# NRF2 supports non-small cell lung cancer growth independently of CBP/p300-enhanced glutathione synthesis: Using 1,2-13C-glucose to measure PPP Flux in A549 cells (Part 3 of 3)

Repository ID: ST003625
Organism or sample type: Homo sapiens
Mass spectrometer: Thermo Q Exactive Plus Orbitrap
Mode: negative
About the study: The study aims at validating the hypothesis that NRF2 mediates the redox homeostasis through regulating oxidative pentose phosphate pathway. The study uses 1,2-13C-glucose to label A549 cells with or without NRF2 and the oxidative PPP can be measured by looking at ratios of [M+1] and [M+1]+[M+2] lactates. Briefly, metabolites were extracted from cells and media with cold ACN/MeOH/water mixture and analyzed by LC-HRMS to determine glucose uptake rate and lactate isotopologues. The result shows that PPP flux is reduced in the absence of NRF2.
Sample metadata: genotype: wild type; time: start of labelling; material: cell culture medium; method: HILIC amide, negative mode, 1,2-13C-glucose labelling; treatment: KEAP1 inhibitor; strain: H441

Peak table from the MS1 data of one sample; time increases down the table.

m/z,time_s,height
142.974,144,1.6e5
95.980,144,8.0e4
248.849,144,2.3e5
216.981,145,2.7e5
116.933,145,2.1e5
125.899,145,1.1e5
119.946,146,3.8e5
222.090,146,9.0e4
143.063,146,7.8e4
286.038,146,7.5e4
249.109,146,8.7e4
302.055,146,1.5e5
157.086,146,1.4e5
354.086,146,1.0e5
136.025,146,8.5e4
154.993,147,2.1e5
148.969,147,7.5e4
190.883,147,1.3e5
101.023,147,6.5e5
425.123,147,1.7e5
369.097,147,8.6e4
248.846,148,3.3e5
101.059,148,2.4e5
116.971,148,1.2e5
125.899,148,1.1e5
60.001,148,1.2e5
298.060,148,8.4e4
60.019,148,1.9e5
61.019,148,1.4e5
141.091,149,7.4e4
135.970,149,7.6e5
173.045,149,1.0e5
217.011,149,1.4e5
140.985,150,3.0e5
249.102,151,3.1e5
116.933,151,1.9e5
116.971,151,1.1e5
187.060,152,2.5e5
125.899,152,9.5e4
101.023,153,1.0e6
249.100,154,2.9e5
130.991,154,7.3e5
357.061,155,1.6e5
220.032,155,1.0e5
97.003,155,7.6e4
157.036,156,8.8e5
215.023,156,7.4e5
136.890,156,6.1e5
167.836,156,3.1e5
135.894,156,2.4e5
217.020,156,2.2e5
92.927,156,1.7e5
179.046,156,1.0e5
91.029,156,6.2e5
130.991,156,6.2e5
248.846,156,3.0e5
82.028,156,1.8e5
173.081,156,8.0e4
248.998,156,7.2e4
242.043,156,3.8e5
95.980,156,7.8e4
125.899,156,1.1e5
131.025,157,8.7e4
128.009,157,6.9e4
135.970,157,7.6e5
181.071,157,1.4e5
116.971,157,1.2e5
125.899,157,1.1e5
121.049,157,9.1e4
99.019,158,8.2e4
327.086,158,1.1e5
167.836,159,2.3e5
300.181,159,2.2e5
116.971,159,1.3e5
130.991,159,6.3e5
106.040,160,5.3e5
136.059,160,4.3e5
328.070,160,1.0e5
248.994,160,8.5e4
134.893,161,5.6e5
249.100,161,2.6e5
60.019,161,2.0e5
217.011,161,1.3e5
135.970,161,5.9e5
325.089,162,4.3e5
215.067,162,6.3e5
116.933,162,2.3e5
154.946,162,2.1e5
287.911,162,7.0e4
151.025,163,6.8e5
130.991,163,6.1e5
171.077,163,1.3e5
171.873,163,1.2e5
300.067,163,7.3e4
103.039,163,2.2e5
298.070,163,1.9e5
214.021,163,1.0e5
248.846,164,2.5e5
125.899,164,1.1e5
189.040,165,9.5e4
116.971,165,1.2e5
172.097,166,1.6e5
112.985,166,4.6e5
147.945,166,7.7e4
135.970,166,6.5e5
249.100,166,2.4e5
134.893,167,1.0e6
130.991,167,6.0e5
92.927,167,1.1e5
225.113,168,3.3e5
203.990,168,8.8e4
140.985,168,5.7e5
100.932,168,5.1e5
105.018,168,9.1e4
91.002,168,8.5e4
112.984,169,5.6e5
188.971,169,3.8e5
144.922,169,1.7e5
115.919,169,1.3e5
125.899,169,1.1e5
95.975,169,7.0e4
165.021,169,1.3e5
127.000,169,1.2e6
116.933,169,2.3e5
248.846,169,2.3e5
60.019,170,1.8e5
116.971,170,1.0e5
91.049,171,5.0e5
129.029,171,1.7e5
99.007,171,7.7e4
135.970,171,5.7e5
249.103,171,1.8e5
220.045,171,8.5e4
134.063,171,1.4e5
309.033,171,1.2e5
217.070,171,1.1e5
130.991,172,5.5e5
249.097,172,1.7e5
94.979,172,5.0e5
188.981,172,7.3e4
61.971,173,1.5e5
114.935,174,4.4e5
144.029,174,1.3e5
91.029,174,4.9e5
89.023,175,1.0e6
116.971,175,9.5e4
125.899,175,1.2e5
237.950,176,1.2e5
96.968,176,7.3e4
91.029,177,5.5e5
215.128,177,9.0e4
116.971,177,1.0e5
218.103,177,4.4e5
281.099,177,1.7e5
154.946,178,2.9e5
125.899,178,1.4e5
60.019,178,1.9e5
145.049,178,1.8e5
91.029,178,6.3e5
249.101,178,2.2e5
348.042,178,1.4e5
60.031,178,1.2e5
333.091,179,2.3e5
183.015,179,2.0e5
116.933,179,2.0e5
289.101,179,6.6e5
134.893,179,4.4e5
125.899,179,1.3e5
307.112,180,1.5e5
61.971,180,1.6e5
248.846,181,2.0e5
249.104,181,1.1e5
148.905,181,7.7e4
125.899,181,1.2e5
116.933,181,2.1e5
110.035,181,1.3e5
262.989,181,1.1e5
247.013,181,1.0e5
116.971,181,9.0e4
146.024,181,7.3e4
174.001,182,8.8e4
171.026,182,2.3e5
99.924,182,1.1e5
272.883,183,6.3e5
192.911,183,1.8e5
144.922,183,8.5e4
159.058,183,2.5e5
273.883,183,1.7e5
274.880,183,7.6e4
129.018,183,6.9e4
201.037,183,6.9e4
181.013,183,6.8e4
313.931,183,7.0e5
135.970,183,5.1e5
146.907,184,1.9e5
144.065,184,1.0e5
116.886,185,7.0e4
121.040,185,1.4e5
125.899,185,1.2e5
171.946,185,1.1e5
106.040,185,3.7e5
116.933,185,1.9e5
99.924,185,1.3e5
129.018,185,7.0e4
112.985,186,3.9e5
243.062,186,1.1e5
311.020,187,1.9e5
341.084,187,7.2e4
102.018,187,7.1e4
121.040,187,2.4e5
125.899,187,1.6e5
88.003,187,1.8e5
433.068,187,8.5e4
249.100,188,1.8e5
116.968,188,7.3e4
295.920,188,7.7e4
164.071,188,7.6e5
201.112,188,8.9e4
151.060,189,7.9e4
182.031,189,9.7e5
216.030,189,1.0e5
184.957,189,9.7e4
116.971,189,7.7e4
171.065,190,3.2e5
128.034,190,1.7e5
248.846,190,1.6e5
139.025,190,9.7e4
247.990,190,8.5e4
165.074,190,9.8e4
116.971,190,9.5e4
200.986,190,8.0e4
127.025,190,7.8e4
212.090,191,1.8e5
106.040,191,5.0e5
118.926,191,2.9e5
173.045,192,9.3e4
249.099,192,1.7e5
125.899,192,1.2e5
129.018,192,6.8e4
200.056,192,7.4e4
87.019,193,7.4e4
116.933,194,2.0e5
310.902,195,1.4e5
201.534,195,7.3e4
116.933,196,2.3e5
128.034,196,1.1e6
125.899,196,1.4e5
217.011,196,1.1e5
256.961,197,1.6e5
143.034,197,9.7e4
217.029,197,4.3e5
288.076,197,1.5e5
202.987,197,1.1e6
113.023,197,1.7e5
370.080,197,7.2e4
121.040,198,2.0e5
161.045,198,9.8e4
216.036,198,9.7e4
135.970,198,4.6e5
179.055,198,4.1e5
248.846,198,1.7e5
233.924,198,9.5e4
112.954,198,2.8e5
125.899,198,1.7e5
131.034,199,4.4e5
60.019,199,1.8e5
95.951,200,3.4e5
106.040,200,1.9e5
171.065,200,2.8e5
187.009,200,1.1e5
116.971,200,8.2e4
350.860,201,9.6e4
160.910,201,1.1e6
106.040,201,5.8e5
60.001,201,1.0e5
124.983,201,7.4e4
121.039,202,2.7e5
61.019,202,1.5e5
360.977,202,1.4e5
292.891,202,1.0e5
137.034,202,1.5e5
141.020,202,6.7e4
314.930,202,2.3e5
249.100,202,1.5e5
224.027,202,9.4e4
217.011,202,1.2e5
219.977,202,7.2e4
125.899,203,1.5e5
60.019,203,2.3e5
116.933,203,2.2e5
312.023,203,8.1e4
315.928,203,1.0e5
91.029,204,4.6e5
234.921,204,8.1e4
89.023,205,1.0e6
433.067,205,1.5e5
121.039,205,5.0e5
311.020,205,3.4e5
187.097,205,3.3e5
248.845,205,1.5e5
199.987,205,8.8e4
432.083,205,7.3e4
148.043,205,2.3e5
116.933,205,1.9e5
408.068,206,7.1e4
249.103,206,1.0e5
359.015,207,8.3e4
106.040,207,3.3e5
125.899,207,1.5e5
116.971,207,8.9e4
91.029,207,4.9e5
184.009,208,1.4e5
124.006,208,4.5e5
124.000,208,4.4e5
374.992,208,3.3e5
391.908,208,1.0e5
147.945,208,1.3e5
202.025,208,1.1e5
218.998,208,9.1e4
141.021,208,1.1e5
248.990,208,7.2e4
89.023,209,1.0e6
216.030,209,2.1e5
125.899,209,1.5e5
347.043,209,1.4e5
82.028,209,2.0e5
142.040,209,7.7e4
174.992,210,1.5e5
220.995,210,2.6e5
106.040,210,2.1e5
284.990,210,2.0e5
248.844,210,1.3e5
217.011,210,1.2e5
124.065,210,8.9e4
60.031,211,1.3e5
283.028,211,1.1e5
395.049,211,1.1e5
201.025,211,9.4e5
218.006,211,7.4e5
219.044,211,7.4e4
91.030,211,1.0e6
129.055,211,4.2e5
116.933,211,1.8e5
246.062,211,1.7e5
271.094,211,1.5e5
125.899,211,1.3e5
217.047,211,9.7e4
216.992,211,8.5e4
219.043,211,7.3e4
71.013,212,6.8e5
181.070,212,3.3e5
248.848,212,1.2e5
249.102,212,1.0e5
60.031,212,9.4e4
145.086,212,7.2e4
298.142,212,1.5e5
221.070,212,7.4e4
95.979,212,7.0e4
323.087,212,6.8e4
116.070,212,1.1e6
60.019,212,2.2e5
63.991,212,1.3e5
244.069,212,7.3e4
116.933,213,1.7e5
131.070,213,8.2e4
203.022,213,1.4e5
167.082,213,7.8e4
117.018,214,4.7e5
87.007,214,2.9e5
125.899,214,1.6e5
143.034,214,1.3e5
296.126,214,9.5e4
149.044,214,8.3e4
283.076,214,7.2e4
145.041,214,1.1e6
101.023,214,9.8e5
242.051,214,5.8e5
280.988,214,3.0e5
371.118,214,2.0e5
97.019,214,1.9e5
127.030,214,1.5e5
87.035,214,1.2e5
141.069,214,1.2e5
72.016,214,1.1e5
250.099,214,7.4e4
73.019,214,9.4e5
71.013,214,8.7e5
179.055,214,7.0e5
114.055,214,5.7e5
103.030,214,5.6e5
215.032,214,5.4e5
227.068,214,3.5e5
113.023,214,2.3e5
114.026,214,2.2e5
86.031,214,2.1e5
131.034,214,2.0e5
150.048,214,1.7e5
132.037,214,1.7e5
141.010,214,1.2e5
110.023,214,7.6e4
